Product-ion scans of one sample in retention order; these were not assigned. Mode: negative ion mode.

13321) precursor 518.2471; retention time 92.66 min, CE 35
[236.817] 5
[265.178] 39
[354.124] 7
[382.174] 9
[431.232] 8
[464.312] 40
[472.190] 14
[475.443] 27
[482.076] 18
[489.567] 7
[491.102] 6
[499.464] 11
[500.749] 100
[503.382] 42

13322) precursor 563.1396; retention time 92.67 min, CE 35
[255.246] 2
[269.147] 100
[311.225] 6
[337.303] 3
[391.268] 3
[414.210] 1
[431.174] 19
[443.435] 7
[450.401] 2
[491.419] 2
[517.081] 2
[519.180] 3
[519.881] 2
[545.322] 2

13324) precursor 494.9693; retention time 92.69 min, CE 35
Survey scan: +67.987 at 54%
[431.054] 100
[456.273] 1
[457.468] 1
[458.228] 1
[476.432] 2
[477.351] 2

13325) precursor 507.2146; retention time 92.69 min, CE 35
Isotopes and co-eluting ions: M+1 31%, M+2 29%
[341.336] 11
[358.214] 8
[421.189] 11
[423.099] 7
[425.300] 15
[427.520] 7
[445.490] 11
[447.769] 9
[461.397] 7
[463.123] 100
[471.311] 16
[488.730] 27
[489.694] 25
[491.388] 10

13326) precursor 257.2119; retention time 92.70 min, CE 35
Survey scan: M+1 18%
[119.073] 3
[157.190] 10
[167.160] 4
[169.198] 7
[170.974] 4
[172.927] 7
[188.207] 5
[188.898] 5
[194.980] 3
[197.183] 8
[212.836] 52
[220.990] 10
[239.151] 100
[240.956] 23

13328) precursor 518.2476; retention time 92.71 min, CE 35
[265.082] 13
[362.417] 4
[403.953] 5
[405.450] 4
[418.188] 4
[455.540] 5
[463.395] 5
[464.219] 9
[474.306] 8
[475.523] 41
[482.528] 20
[500.517] 29
[501.594] 100
[503.346] 38

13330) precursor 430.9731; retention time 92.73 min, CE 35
[169.015] 100
[231.121] 6
[269.034] 20
[281.020] 58
[298.272] 8
[321.228] 15
[339.291] 14
[369.405] 7
[371.161] 8
[386.446] 8
[387.329] 10
[399.312] 9
[412.236] 14
[413.425] 35

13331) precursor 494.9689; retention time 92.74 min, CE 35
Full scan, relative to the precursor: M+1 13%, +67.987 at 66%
[431.019] 100
[432.294] 1
[447.880] 1
[451.492] 1
[456.273] 2
[459.185] 2
[472.658] 1
[476.218] 1
[477.339] 2
[479.213] 1

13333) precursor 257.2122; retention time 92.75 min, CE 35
[94.969] 7
[97.102] 29
[140.940] 20
[157.084] 25
[179.187] 5
[193.036] 7
[195.221] 69
[213.243] 57
[217.142] 12
[230.023] 32
[239.168] 100
[241.207] 68

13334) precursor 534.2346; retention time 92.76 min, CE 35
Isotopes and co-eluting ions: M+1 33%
[207.043] 29
[285.164] 23
[287.018] 25
[442.288] 31
[450.128] 15
[462.654] 31
[468.294] 16
[488.314] 31
[490.135] 21
[496.116] 50
[497.303] 17
[498.345] 100
[516.102] 94
[519.078] 48

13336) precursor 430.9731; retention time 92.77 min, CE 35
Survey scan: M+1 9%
[169.027] 94
[231.028] 19
[269.207] 31
[281.036] 100
[282.277] 26
[335.154] 8
[343.003] 8
[357.263] 15
[384.052] 14
[387.423] 25
[403.366] 14
[412.334] 13
[413.176] 68
[413.987] 11

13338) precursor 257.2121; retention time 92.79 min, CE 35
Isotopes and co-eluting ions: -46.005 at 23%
[161.920] 7
[166.997] 8
[175.907] 8
[177.185] 15
[186.179] 19
[197.073] 14
[209.261] 10
[211.136] 88
[213.185] 23
[215.081] 16
[229.111] 10
[239.126] 100
[239.948] 11
[241.935] 10

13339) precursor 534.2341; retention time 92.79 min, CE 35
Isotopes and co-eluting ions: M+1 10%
[272.858] 13
[341.071] 22
[348.048] 14
[397.152] 17
[410.163] 19
[478.203] 19
[489.900] 26
[496.301] 100
[498.069] 80
[498.678] 14
[500.805] 19
[515.668] 56
[516.443] 74
[517.435] 74

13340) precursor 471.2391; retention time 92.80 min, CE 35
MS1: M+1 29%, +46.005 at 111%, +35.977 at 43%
[296.311] 61
[311.316] 43
[312.280] 79
[373.141] 35
[392.390] 40
[402.262] 43
[411.386] 32
[426.180] 49
[436.119] 41
[439.334] 32
[453.220] 62
[454.109] 100
[457.367] 88
[458.380] 77

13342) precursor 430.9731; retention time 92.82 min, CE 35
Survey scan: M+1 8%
[169.036] 100
[269.172] 38
[279.290] 14
[281.064] 76
[335.150] 14
[341.318] 24
[371.337] 10
[386.715] 16
[387.353] 16
[411.659] 15
[412.416] 15
[413.392] 56
[414.163] 20
[415.088] 13

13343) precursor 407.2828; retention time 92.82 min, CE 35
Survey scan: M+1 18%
[329.344] 3
[363.387] 1
[389.371] 100

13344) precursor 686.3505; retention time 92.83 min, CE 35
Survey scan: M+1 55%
[255.303] 10
[279.280] 47
[280.345] 7
[286.203] 4
[346.172] 12
[364.178] 4
[390.127] 6
[408.225] 25
[444.350] 100
[518.470] 5
[588.333] 6
[640.511] 12
[668.380] 10
[669.389] 6

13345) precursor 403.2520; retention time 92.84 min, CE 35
[134.969] 4
[204.963] 3
[289.254] 3
[311.287] 4
[314.898] 4
[329.233] 3
[339.323] 26
[357.199] 29
[359.370] 40
[373.247] 3
[385.314] 77
[386.161] 15
[387.365] 100
[388.202] 12

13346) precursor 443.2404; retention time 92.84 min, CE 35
[269.133] 30
[293.221] 14
[353.336] 41
[355.145] 31
[364.328] 13
[387.411] 100
[388.324] 12
[389.462] 14
[397.321] 27
[398.420] 18
[399.089] 54
[399.703] 14
[407.386] 42
[425.250] 88

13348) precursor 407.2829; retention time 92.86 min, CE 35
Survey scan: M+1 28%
[329.387] 3
[343.299] 8
[389.328] 100

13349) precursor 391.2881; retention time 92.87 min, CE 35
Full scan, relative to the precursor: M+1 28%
[153.100] 1
[283.190] 3
[288.888] 2
[295.239] 1
[318.139] 2
[327.401] 22
[329.008] 1
[337.287] 6
[345.167] 100
[347.407] 4
[355.299] 1
[372.336] 2
[373.372] 38
[375.461] 5

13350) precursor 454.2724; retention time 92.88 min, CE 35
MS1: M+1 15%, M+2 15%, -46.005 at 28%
[200.815] 1
[287.107] 1
[383.194] 1
[400.725] 1
[407.157] 3
[408.362] 100
[410.306] 2
[436.299] 4

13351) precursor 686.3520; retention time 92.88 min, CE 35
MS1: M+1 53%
[255.251] 14
[268.028] 7
[279.321] 32
[280.327] 6
[346.416] 8
[363.928] 8
[408.323] 18
[423.397] 7
[444.314] 100
[466.465] 5
[554.288] 6
[560.728] 6
[640.499] 8
[668.419] 14

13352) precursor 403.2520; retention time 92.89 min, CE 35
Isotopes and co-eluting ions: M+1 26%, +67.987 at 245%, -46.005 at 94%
[152.962] 4
[188.089] 7
[299.002] 6
[339.293] 28
[357.193] 8
[359.209] 31
[365.046] 9
[367.286] 10
[375.936] 5
[377.121] 3
[384.826] 11
[385.460] 100
[387.357] 53
[397.193] 4

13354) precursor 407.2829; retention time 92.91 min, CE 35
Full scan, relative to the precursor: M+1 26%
[343.387] 7
[361.013] 1
[389.334] 100

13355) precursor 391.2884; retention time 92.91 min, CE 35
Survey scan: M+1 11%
[249.256] 2
[288.988] 2
[296.323] 2
[301.178] 2
[308.961] 1
[327.332] 13
[337.145] 6
[345.218] 100
[345.853] 1
[347.418] 5
[355.079] 3
[373.368] 45
[374.397] 4
[375.238] 5

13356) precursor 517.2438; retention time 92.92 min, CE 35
[222.131] 15
[260.054] 15
[272.867] 14
[293.365] 11
[327.223] 11
[389.856] 15
[401.344] 12
[409.297] 11
[463.567] 100
[471.291] 22
[485.540] 14
[495.128] 23
[499.419] 40
[501.263] 16

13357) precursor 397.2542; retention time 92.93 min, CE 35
[161.181] 15
[171.082] 13
[251.297] 15
[295.193] 15
[325.404] 42
[343.390] 100
[353.278] 70
[354.133] 11
[356.206] 11
[361.261] 11
[362.154] 12
[378.428] 20
[379.041] 35
[379.659] 100

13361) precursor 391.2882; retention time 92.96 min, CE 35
[280.886] 2
[323.007] 4
[329.378] 2
[331.404] 2
[333.298] 2
[337.097] 11
[345.186] 100
[347.061] 12
[348.714] 2
[355.397] 4
[363.255] 3
[373.406] 47
[374.352] 5
[375.453] 4

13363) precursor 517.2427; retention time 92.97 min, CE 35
[224.234] 23
[385.383] 15
[445.191] 20
[454.225] 34
[457.313] 17
[463.528] 100
[469.112] 18
[471.389] 54
[473.463] 29
[475.438] 22
[481.336] 14
[499.395] 38
[501.391] 54
[502.421] 25

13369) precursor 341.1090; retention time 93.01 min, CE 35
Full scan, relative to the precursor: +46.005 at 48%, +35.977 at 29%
[112.980] 17
[143.053] 21
[161.149] 12
[179.076] 91
[183.030] 17
[209.148] 17
[255.178] 12
[257.314] 41
[279.261] 11
[296.905] 26
[322.396] 52
[323.294] 100
[324.272] 15
[325.302] 25

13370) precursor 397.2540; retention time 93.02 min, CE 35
[207.200] 12
[249.259] 13
[309.292] 14
[313.095] 15
[325.296] 9
[333.370] 7
[337.180] 12
[341.153] 17
[347.660] 11
[353.319] 28
[355.246] 11
[368.148] 8
[379.144] 100
[380.230] 12

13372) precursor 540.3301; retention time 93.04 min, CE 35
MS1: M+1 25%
[480.354] 100

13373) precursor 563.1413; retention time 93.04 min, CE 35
[269.126] 100
[275.081] 1
[311.042] 3
[382.281] 2
[406.311] 2
[409.214] 2
[431.288] 17
[439.138] 2
[502.458] 2
[516.338] 2
[517.362] 6
[519.358] 5
[544.909] 5
[545.594] 2

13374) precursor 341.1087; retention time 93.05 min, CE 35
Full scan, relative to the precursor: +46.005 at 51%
[100.921] 11
[113.016] 18
[142.969] 33
[161.014] 18
[179.065] 100
[183.146] 12
[245.214] 10
[257.221] 20
[272.750] 14
[279.271] 12
[295.199] 12
[322.355] 26
[323.252] 97
[325.165] 29

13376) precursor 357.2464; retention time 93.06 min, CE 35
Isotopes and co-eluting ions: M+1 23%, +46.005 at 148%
[201.125] 3
[227.124] 4
[229.126] 8
[243.287] 3
[271.317] 4
[285.285] 5
[297.228] 6
[299.267] 7
[311.234] 4
[313.125] 4
[315.202] 3
[323.264] 11
[339.314] 100
[341.279] 15

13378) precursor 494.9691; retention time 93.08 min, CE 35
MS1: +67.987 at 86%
[255.310] 3
[291.192] 2
[341.243] 3
[410.366] 1
[426.655] 2
[431.099] 100
[448.533] 2
[456.285] 2
[458.321] 3
[476.250] 3
[476.854] 1
[477.483] 3
[479.281] 2

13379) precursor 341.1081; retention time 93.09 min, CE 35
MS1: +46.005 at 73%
[112.932] 21
[118.945] 11
[143.019] 18
[161.089] 14
[178.904] 100
[183.978] 17
[257.167] 10
[287.096] 17
[294.944] 8
[297.011] 32
[322.357] 33
[323.261] 77
[325.096] 50
[326.181] 9

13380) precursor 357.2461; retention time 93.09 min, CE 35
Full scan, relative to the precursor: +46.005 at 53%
[185.007] 3
[199.089] 6
[229.251] 10
[243.260] 4
[257.302] 10
[271.262] 6
[273.273] 8
[285.205] 10
[299.344] 7
[301.326] 5
[311.012] 4
[323.315] 9
[339.328] 100
[341.363] 20

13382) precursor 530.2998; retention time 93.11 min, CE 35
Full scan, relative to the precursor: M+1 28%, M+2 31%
[179.036] 2
[351.372] 3
[401.275] 3
[445.657] 4
[458.711] 2
[468.269] 3
[479.889] 12
[480.493] 100
[486.322] 3
[494.427] 7
[511.757] 5
[512.387] 6
[513.126] 4
[521.004] 4

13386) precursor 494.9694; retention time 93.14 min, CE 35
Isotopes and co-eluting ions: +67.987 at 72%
[168.995] 1
[431.025] 100
[456.354] 2
[457.281] 1
[458.408] 2
[459.199] 1
[476.285] 5
[477.085] 3

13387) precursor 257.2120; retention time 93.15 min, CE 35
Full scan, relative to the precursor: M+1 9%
[74.875] 3
[155.051] 3
[195.960] 2
[213.109] 12
[214.107] 1
[225.168] 8
[229.135] 4
[239.080] 100
[240.016] 3
[240.927] 20
[241.982] 5

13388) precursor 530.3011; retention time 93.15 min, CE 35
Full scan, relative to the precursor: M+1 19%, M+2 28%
[396.892] 3
[401.385] 2
[442.452] 3
[479.461] 5
[480.465] 100
[486.317] 7
[488.046] 4
[494.254] 7
[499.559] 4
[511.136] 2
[512.279] 17
[513.296] 2
[527.503] 5
[528.251] 3

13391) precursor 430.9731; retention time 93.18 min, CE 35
[169.004] 100
[257.244] 16
[269.089] 26
[280.940] 57
[296.045] 10
[304.172] 13
[323.327] 20
[339.230] 19
[371.332] 13
[387.068] 35
[391.070] 9
[399.473] 9
[411.077] 12
[412.871] 44

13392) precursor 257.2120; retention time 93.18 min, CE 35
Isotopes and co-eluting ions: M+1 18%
[96.952] 3
[127.096] 9
[148.022] 16
[160.081] 4
[167.205] 12
[179.051] 24
[185.232] 19
[189.200] 3
[195.132] 2
[197.184] 26
[213.176] 100
[237.273] 10
[239.147] 88
[241.180] 38

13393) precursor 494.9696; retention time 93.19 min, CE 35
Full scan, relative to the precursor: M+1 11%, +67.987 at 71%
[231.158] 1
[297.233] 2
[421.386] 1
[431.125] 100
[433.346] 2
[448.882] 2
[456.352] 5
[476.402] 5
[477.571] 3

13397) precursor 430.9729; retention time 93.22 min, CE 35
[169.007] 100
[257.184] 12
[269.052] 37
[280.989] 75
[326.313] 10
[339.269] 14
[340.404] 13
[341.301] 18
[384.224] 16
[386.351] 15
[387.354] 14
[403.328] 18
[412.723] 23
[413.442] 16

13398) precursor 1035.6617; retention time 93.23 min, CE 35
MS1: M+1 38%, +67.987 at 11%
[713.642] 62
[755.859] 100
[792.719] 29
[931.209] 20
[941.910] 37
[971.209] 17
[997.616] 19
[1015.201] 11
[1018.123] 32

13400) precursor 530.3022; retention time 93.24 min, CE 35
[218.822] 4
[280.891] 3
[311.197] 5
[346.923] 8
[414.887] 2
[423.357] 3
[427.800] 2
[433.776] 1
[480.477] 100
[492.578] 2
[494.442] 8
[500.305] 4
[512.266] 26
[513.259] 1

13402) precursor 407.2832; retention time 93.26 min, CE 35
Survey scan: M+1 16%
[329.332] 2
[343.414] 7
[361.016] 2
[389.349] 100

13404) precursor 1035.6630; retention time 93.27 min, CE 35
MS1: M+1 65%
[703.830] 14
[757.986] 38
[778.369] 9
[917.188] 10
[950.943] 26
[981.432] 12
[989.657] 100
[1015.254] 26
[1021.164] 78
[1028.739] 33

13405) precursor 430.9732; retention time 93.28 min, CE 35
[168.934] 45
[232.162] 16
[234.874] 16
[268.143] 15
[269.207] 65
[281.008] 100
[300.095] 19
[339.304] 19
[399.370] 15
[402.376] 24
[403.069] 27
[410.909] 18
[413.113] 48
[415.468] 13

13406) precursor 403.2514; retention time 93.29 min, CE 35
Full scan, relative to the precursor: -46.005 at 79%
[152.872] 7
[271.332] 6
[286.039] 8
[303.214] 6
[339.119] 32
[345.042] 6
[357.157] 24
[359.350] 12
[360.935] 5
[369.307] 8
[375.163] 12
[385.207] 100
[386.167] 9
[387.381] 32

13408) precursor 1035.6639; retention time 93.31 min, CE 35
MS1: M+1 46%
[679.296] 44
[707.504] 7
[751.606] 100
[903.203] 32
[1015.239] 56
[1020.454] 26

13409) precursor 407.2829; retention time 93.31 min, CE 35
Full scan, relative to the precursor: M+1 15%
[329.295] 5
[343.320] 10
[360.853] 2
[389.349] 100

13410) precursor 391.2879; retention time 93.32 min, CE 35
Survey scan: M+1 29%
[241.199] 2
[255.213] 2
[283.046] 3
[307.084] 4
[327.379] 16
[330.126] 4
[337.133] 7
[345.198] 100
[347.178] 4
[370.243] 2
[371.164] 2
[373.266] 74
[374.393] 13
[375.424] 6

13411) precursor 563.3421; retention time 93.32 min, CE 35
[255.305] 2
[269.151] 100
[270.215] 4
[281.337] 7
[311.146] 2
[393.158] 2
[417.512] 2
[431.288] 15
[443.275] 4
[464.678] 2
[517.291] 14
[519.110] 3
[541.148] 3
[545.447] 4

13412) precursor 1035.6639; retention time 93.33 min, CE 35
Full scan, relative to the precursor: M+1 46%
[787.598] 22
[853.023] 100
[986.683] 23
[1015.791] 42
[1018.455] 42

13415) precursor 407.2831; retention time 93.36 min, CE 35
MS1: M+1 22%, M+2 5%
[329.319] 2
[343.343] 10
[360.971] 2
[389.328] 100

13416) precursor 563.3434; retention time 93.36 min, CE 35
[269.081] 100
[270.083] 6
[311.029] 7
[391.312] 3
[399.469] 3
[409.163] 2
[431.160] 19
[432.341] 5
[443.240] 8
[504.285] 2
[517.071] 39
[517.698] 2
[518.959] 3
[545.551] 4

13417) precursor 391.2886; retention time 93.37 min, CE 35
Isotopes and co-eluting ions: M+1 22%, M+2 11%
[301.277] 2
[316.911] 1
[327.246] 22
[335.141] 3
[337.212] 4
[345.223] 100
[347.110] 4
[353.039] 1
[353.688] 1
[363.374] 2
[371.026] 2
[373.284] 38
[374.307] 6
[375.275] 7

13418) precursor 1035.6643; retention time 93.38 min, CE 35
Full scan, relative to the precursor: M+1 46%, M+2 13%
[881.205] 41
[899.962] 92
[921.308] 76
[988.166] 72
[992.579] 100
[1018.648] 60

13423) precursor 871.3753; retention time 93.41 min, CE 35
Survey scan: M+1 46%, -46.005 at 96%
[353.294] 24
[475.695] 33
[575.236] 37
[610.685] 39
[693.760] 45
[695.407] 66
[752.854] 24
[769.462] 31
[773.091] 73
[791.268] 100
[807.145] 62
[814.944] 24
[853.104] 36
[853.764] 41

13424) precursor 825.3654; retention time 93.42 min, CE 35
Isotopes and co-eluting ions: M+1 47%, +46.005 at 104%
[269.043] 100
[311.233] 4
[443.084] 8
[545.254] 25
[563.346] 42
[566.224] 4
[675.583] 4
[693.468] 55
[726.455] 3
[744.855] 6
[780.387] 23
[781.503] 14
[806.556] 5
[807.596] 6

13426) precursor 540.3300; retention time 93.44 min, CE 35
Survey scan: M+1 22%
[480.367] 100

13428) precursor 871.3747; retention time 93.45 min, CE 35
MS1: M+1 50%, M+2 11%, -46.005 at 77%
[523.600] 26
[599.536] 21
[641.622] 28
[656.216] 53
[704.344] 22
[726.427] 44
[757.657] 31
[762.111] 23
[780.651] 52
[783.740] 25
[787.630] 19
[826.509] 24
[852.438] 95
[853.190] 100

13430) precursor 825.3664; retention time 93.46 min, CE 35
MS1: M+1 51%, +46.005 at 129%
[268.086] 6
[269.046] 100
[311.173] 8
[431.110] 3
[443.277] 11
[480.383] 3
[545.237] 14
[563.316] 26
[675.562] 7
[693.503] 50
[744.461] 5
[780.341] 12
[781.438] 8
[806.521] 6

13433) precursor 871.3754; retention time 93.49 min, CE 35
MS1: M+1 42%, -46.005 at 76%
[357.188] 68
[413.462] 35
[597.559] 43
[599.022] 80
[609.826] 67
[695.674] 56
[727.668] 77
[783.906] 44
[789.980] 67
[822.264] 39
[827.011] 67
[832.509] 56
[852.669] 100
[853.434] 82

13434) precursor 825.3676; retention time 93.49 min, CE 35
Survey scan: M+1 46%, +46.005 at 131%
[269.063] 100
[311.202] 4
[443.298] 6
[480.104] 2
[545.200] 14
[563.262] 29
[675.252] 5
[693.496] 43
[744.552] 4
[762.381] 3
[780.890] 6
[781.583] 1
[788.683] 2
[806.489] 5

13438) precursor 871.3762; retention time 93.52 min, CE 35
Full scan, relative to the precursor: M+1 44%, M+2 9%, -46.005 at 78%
[399.731] 31
[495.263] 57
[514.515] 28
[572.397] 38
[651.678] 32
[719.800] 33
[741.204] 31
[792.759] 57
[804.348] 56
[818.412] 28
[825.797] 32
[827.678] 53
[853.481] 30
[854.606] 100

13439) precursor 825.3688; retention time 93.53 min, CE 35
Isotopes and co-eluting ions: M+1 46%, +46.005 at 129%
[269.037] 100
[270.094] 18
[311.182] 5
[431.203] 1
[443.149] 6
[545.191] 16
[546.269] 4
[563.232] 33
[564.311] 8
[675.354] 3
[676.306] 2
[693.426] 34
[694.540] 22
[807.426] 1

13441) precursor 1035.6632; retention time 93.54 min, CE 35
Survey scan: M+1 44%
[555.568] 48
[872.908] 80
[992.415] 100
[1021.580] 35

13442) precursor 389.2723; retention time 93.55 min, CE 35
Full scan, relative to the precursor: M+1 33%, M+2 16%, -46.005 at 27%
[136.087] 2
[189.966] 2
[255.231] 5
[309.065] 4
[319.037] 2
[327.384] 20
[337.188] 13
[339.037] 2
[345.296] 100
[347.201] 4
[355.119] 5
[358.740] 3
[371.367] 2
[373.347] 73

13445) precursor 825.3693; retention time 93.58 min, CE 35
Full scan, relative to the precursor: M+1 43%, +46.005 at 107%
[269.046] 100
[270.105] 13
[311.134] 5
[443.229] 8
[444.359] 2
[545.256] 16
[546.246] 4
[563.296] 37
[564.369] 11
[675.343] 5
[676.721] 3
[693.410] 48
[694.517] 26
[790.744] 3

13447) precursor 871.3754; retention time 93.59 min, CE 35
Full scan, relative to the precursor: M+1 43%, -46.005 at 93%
[309.110] 47
[427.446] 65
[513.499] 27
[540.372] 45
[572.518] 67
[590.423] 48
[747.551] 37
[764.844] 62
[777.478] 51
[784.522] 62
[794.502] 27
[826.427] 91
[853.482] 70
[854.653] 100

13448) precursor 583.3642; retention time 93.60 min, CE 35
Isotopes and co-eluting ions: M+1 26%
[193.049] 20
[257.086] 15
[296.369] 16
[335.243] 100
[338.174] 23
[343.130] 16
[353.221] 58
[454.345] 26
[463.243] 16
[465.689] 20
[506.383] 31
[549.595] 41
[565.533] 50
[566.250] 18

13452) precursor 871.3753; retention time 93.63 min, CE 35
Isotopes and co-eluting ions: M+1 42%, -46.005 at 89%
[437.222] 21
[541.360] 18
[559.368] 22
[572.443] 14
[678.533] 23
[684.558] 50
[695.713] 22
[709.489] 22
[723.434] 26
[755.650] 27
[769.548] 30
[808.748] 51
[828.233] 24
[853.356] 100

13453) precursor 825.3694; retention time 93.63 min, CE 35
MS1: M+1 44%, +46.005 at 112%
[269.061] 100
[270.112] 17
[311.054] 6
[431.037] 3
[443.197] 5
[444.092] 2
[545.282] 20
[546.267] 8
[563.219] 28
[564.274] 22
[675.522] 2
[693.425] 30
[694.392] 26
[808.141] 2

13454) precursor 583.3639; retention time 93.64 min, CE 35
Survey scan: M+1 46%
[231.162] 15
[271.194] 14
[317.106] 51
[335.264] 100
[353.147] 17
[373.048] 29
[409.320] 14
[467.077] 24
[481.007] 21
[519.295] 22
[537.463] 37
[539.617] 52
[564.926] 30
[566.095] 31

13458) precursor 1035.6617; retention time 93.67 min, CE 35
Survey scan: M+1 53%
[617.224] 34
[683.817] 15
[704.817] 26
[723.656] 66
[745.035] 100
[920.538] 18
[966.236] 93
[999.537] 25
[1018.033] 15

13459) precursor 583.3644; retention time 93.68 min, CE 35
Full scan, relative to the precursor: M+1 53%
[306.826] 24
[335.263] 100
[353.254] 20
[355.359] 20
[391.360] 24
[399.103] 23
[419.143] 23
[435.078] 20
[441.874] 45
[479.982] 22
[509.260] 32
[537.397] 45
[539.745] 28
[565.579] 60

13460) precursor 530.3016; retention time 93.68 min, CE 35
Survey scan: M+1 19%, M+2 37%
[255.925] 3
[281.118] 2
[331.264] 2
[369.850] 2
[437.430] 2
[438.099] 2
[461.239] 2
[468.554] 7
[480.394] 100
[485.682] 2
[487.363] 6
[504.973] 2
[512.349] 14
[513.413] 2

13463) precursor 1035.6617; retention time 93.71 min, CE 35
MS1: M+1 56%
[628.384] 39
[869.508] 21
[882.662] 52
[895.528] 87
[991.766] 50
[1007.840] 29
[1014.753] 100

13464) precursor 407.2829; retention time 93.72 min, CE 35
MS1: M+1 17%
[389.353] 100

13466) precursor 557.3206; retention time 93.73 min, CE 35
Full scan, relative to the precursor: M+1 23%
[209.120] 9
[217.920] 6
[255.148] 8
[267.244] 24
[370.219] 6
[469.522] 13
[476.042] 26
[480.408] 100
[484.131] 9
[489.835] 8
[495.385] 8
[507.395] 51
[521.323] 23
[539.473] 30

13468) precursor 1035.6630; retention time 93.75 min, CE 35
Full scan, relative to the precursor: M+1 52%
[540.526] 35
[686.243] 74
[797.577] 60
[906.780] 100
[950.924] 34
[970.980] 13
[980.331] 14
[988.979] 20
[991.654] 43
[1017.240] 55

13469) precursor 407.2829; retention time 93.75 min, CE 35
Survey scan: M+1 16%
[329.344] 2
[343.409] 8
[361.010] 2
[389.377] 100

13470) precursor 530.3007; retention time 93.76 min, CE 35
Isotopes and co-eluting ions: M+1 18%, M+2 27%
[230.234] 4
[331.079] 2
[387.312] 3
[442.397] 2
[479.029] 2
[480.392] 100
[484.266] 3
[485.902] 2
[486.572] 4
[492.218] 4
[494.185] 13
[512.208] 7
[513.402] 13
[516.570] 5

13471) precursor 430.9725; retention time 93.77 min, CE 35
[169.025] 90
[269.083] 55
[273.147] 10
[280.981] 100
[282.084] 11
[342.207] 23
[343.369] 20
[387.322] 21
[394.759] 19
[395.458] 16
[411.165] 25
[412.163] 12
[413.406] 89
[415.273] 16

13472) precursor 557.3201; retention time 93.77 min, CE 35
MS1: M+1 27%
[277.238] 13
[325.221] 12
[327.954] 10
[338.966] 12
[433.480] 10
[446.398] 9
[453.758] 6
[477.565] 16
[480.484] 100
[492.838] 12
[507.365] 42
[513.386] 6
[527.491] 6
[548.209] 8

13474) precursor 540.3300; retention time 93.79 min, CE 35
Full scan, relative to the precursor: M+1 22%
[480.409] 10
[481.488] 20
[482.388] 100
[495.963] 1
[496.748] 1
[498.337] 1
[518.176] 1
[524.423] 3

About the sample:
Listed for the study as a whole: Petroselinum crispum, blank sample
Acquired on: LTQ-FT (Thermo Fisher Scientific)
Sample: tissue: root; organism: Petroselinum crispum; cultivar: Paramount; treatment: cultivation shelf grown, 34S labeled
Data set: LC-MS analysis of parsley
Accession: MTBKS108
